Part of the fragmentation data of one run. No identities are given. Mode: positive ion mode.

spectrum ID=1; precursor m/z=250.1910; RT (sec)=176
mz | intensity
216.9305 | 0.31
216.9012 | 0.38
211.8625 | 0.27
202.9908 | 0.29
198.9166 | 0.31
171.1052 | 0.34
168.9174 | 0.36
149.0385 | 0.38
145.0465 | 0.40
142.1178 | 0.22
130.9952 | 0.36
124.1138 | 0.32
123.1177 | 1.00
116.1054 | 0.95
102.1125 | 0.26
102.0893 | 0.90
100.0773 | 0.47
71.9712 | 0.31
$$$$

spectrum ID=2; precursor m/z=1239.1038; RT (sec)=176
mz | intensity
1181.5708 | 0.12
944.0255 | 0.11
927.5374 | 0.11
907.9650 | 0.11
877.7885 | 0.11
835.7858 | 0.10
821.3025 | 0.11
773.0071 | 0.11
680.9155 | 0.12
504.1617 | 0.11
377.0629 | 0.14
355.4258 | 0.18
319.0976 | 0.51
318.0927 | 1.00
317.8514 | 0.20
150.8665 | 0.12
136.0665 | 0.12
94.8876 | 0.12
$$$$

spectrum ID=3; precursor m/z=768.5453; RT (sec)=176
mz | intensity
653.6717 | 0.59
591.8704 | 0.39
556.9180 | 0.52
524.8152 | 0.55
496.1316 | 0.44
406.8681 | 0.39
406.0414 | 0.55
398.8423 | 0.53
385.2620 | 1.00
376.1900 | 0.43
338.8943 | 0.39
319.0520 | 0.47
310.0295 | 0.56
302.1839 | 0.53
268.1084 | 0.43
216.9305 | 0.40
184.1707 | 0.52
174.0153 | 0.47
$$$$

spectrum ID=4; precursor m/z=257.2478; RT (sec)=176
mz | intensity
245.1441 | 0.39
236.9369 | 0.27
234.9496 | 0.27
188.0646 | 0.36
183.9034 | 0.37
178.9279 | 0.55
167.9204 | 0.35
163.9973 | 0.36
162.0760 | 0.39
155.9770 | 0.51
145.0471 | 0.59
125.0278 | 0.33
123.1174 | 1.00
103.0944 | 0.47
102.0944 | 0.42
101.1033 | 0.34
95.0855 | 0.40
49.0141 | 0.50
$$$$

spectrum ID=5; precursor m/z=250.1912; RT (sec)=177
mz | intensity
238.1609 | 0.31
175.8396 | 0.22
167.0009 | 0.32
136.0734 | 0.23
128.1180 | 0.26
128.1022 | 0.32
124.1281 | 0.22
123.1164 | 0.49
120.0661 | 0.22
117.1075 | 0.25
116.1045 | 0.69
114.9827 | 0.24
110.9611 | 0.27
110.0990 | 0.26
102.1105 | 0.30
102.0901 | 1.00
96.0860 | 0.29
86.8913 | 0.25
$$$$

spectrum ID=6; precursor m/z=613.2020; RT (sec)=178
mz | intensity
477.1599 | 0.15
442.9737 | 0.15
428.7957 | 0.18
405.4482 | 0.27
388.3586 | 0.32
383.8609 | 0.21
348.9527 | 0.22
321.1103 | 0.35
319.1029 | 0.40
318.7463 | 0.14
318.0946 | 1.00
318.0502 | 0.17
307.9094 | 0.20
301.0156 | 0.24
297.1158 | 0.24
253.0761 | 0.18
215.1343 | 0.16
214.0716 | 0.28
$$$$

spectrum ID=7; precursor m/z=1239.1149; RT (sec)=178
mz | intensity
1032.7601 | 0.07
944.9676 | 0.09
647.3465 | 0.07
554.3845 | 0.07
539.8038 | 0.08
496.5307 | 0.07
410.8565 | 0.09
323.2288 | 0.08
320.0942 | 0.18
319.0948 | 0.20
318.0925 | 1.00
317.9686 | 0.07
314.1118 | 0.07
266.2929 | 0.11
243.2189 | 0.08
243.0637 | 0.08
242.9768 | 0.07
128.0527 | 0.07
$$$$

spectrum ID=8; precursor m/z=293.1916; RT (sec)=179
mz | intensity
228.9296 | 0.14
216.9774 | 0.18
203.0986 | 0.17
202.1031 | 0.51
187.0668 | 0.22
184.1680 | 0.23
156.9479 | 0.17
145.0473 | 0.76
134.0540 | 0.15
128.1010 | 0.43
124.1192 | 0.15
123.1135 | 0.45
102.0897 | 1.00
102.0260 | 0.19
101.9617 | 0.18
99.0584 | 0.20
98.9752 | 0.13
95.0874 | 0.17
$$$$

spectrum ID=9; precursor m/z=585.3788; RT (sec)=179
mz | intensity
514.1093 | 0.37
462.4789 | 0.59
386.1845 | 0.57
373.7271 | 0.43
368.7188 | 0.41
319.1942 | 0.39
284.1837 | 0.91
270.1556 | 0.37
234.0474 | 0.42
225.1359 | 0.42
210.0845 | 0.42
205.0691 | 0.50
205.0406 | 0.39
202.1089 | 1.00
195.1032 | 0.43
192.0763 | 0.44
102.0969 | 0.50
102.0835 | 0.42
$$$$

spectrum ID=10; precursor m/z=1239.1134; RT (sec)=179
mz | intensity
1097.4442 | 0.18
1065.0415 | 0.18
989.6218 | 0.24
945.0713 | 0.21
942.9920 | 0.16
841.2207 | 0.17
671.9495 | 0.21
647.8073 | 0.27
341.9166 | 0.20
320.0838 | 0.17
319.1065 | 0.25
318.1318 | 0.39
318.0927 | 1.00
318.0501 | 0.25
313.1353 | 0.39
132.9983 | 0.24
107.9645 | 0.24
62.9109 | 0.21
$$$$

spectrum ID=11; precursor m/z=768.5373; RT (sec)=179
mz | intensity
724.8454 | 0.39
586.3967 | 0.37
517.8483 | 0.41
427.2883 | 0.38
424.7495 | 0.61
418.8549 | 0.34
402.8471 | 0.38
386.2823 | 0.43
385.2542 | 1.00
383.8140 | 0.40
318.0963 | 0.38
313.9177 | 0.73
310.9343 | 0.35
254.2457 | 0.43
245.8114 | 0.63
202.1070 | 0.50
123.1142 | 0.48
102.0884 | 0.67
$$$$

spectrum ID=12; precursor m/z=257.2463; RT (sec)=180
mz | intensity
246.1329 | 0.28
202.1121 | 0.24
198.1341 | 0.19
196.1049 | 0.22
188.0918 | 0.33
186.0202 | 0.20
145.0483 | 1.00
139.9549 | 0.21
124.9944 | 0.31
123.1197 | 0.25
102.1125 | 0.20
102.0889 | 0.67
101.0233 | 0.17
95.0855 | 0.31
57.9194 | 0.26
$$$$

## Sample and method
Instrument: maXis
Preparation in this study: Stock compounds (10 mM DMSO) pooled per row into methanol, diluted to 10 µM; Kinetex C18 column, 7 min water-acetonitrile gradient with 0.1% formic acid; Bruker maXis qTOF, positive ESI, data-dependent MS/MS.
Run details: dose: 10 µM; extract: methanol; run type: standard
Study: NIH Pharmacologically Active Library
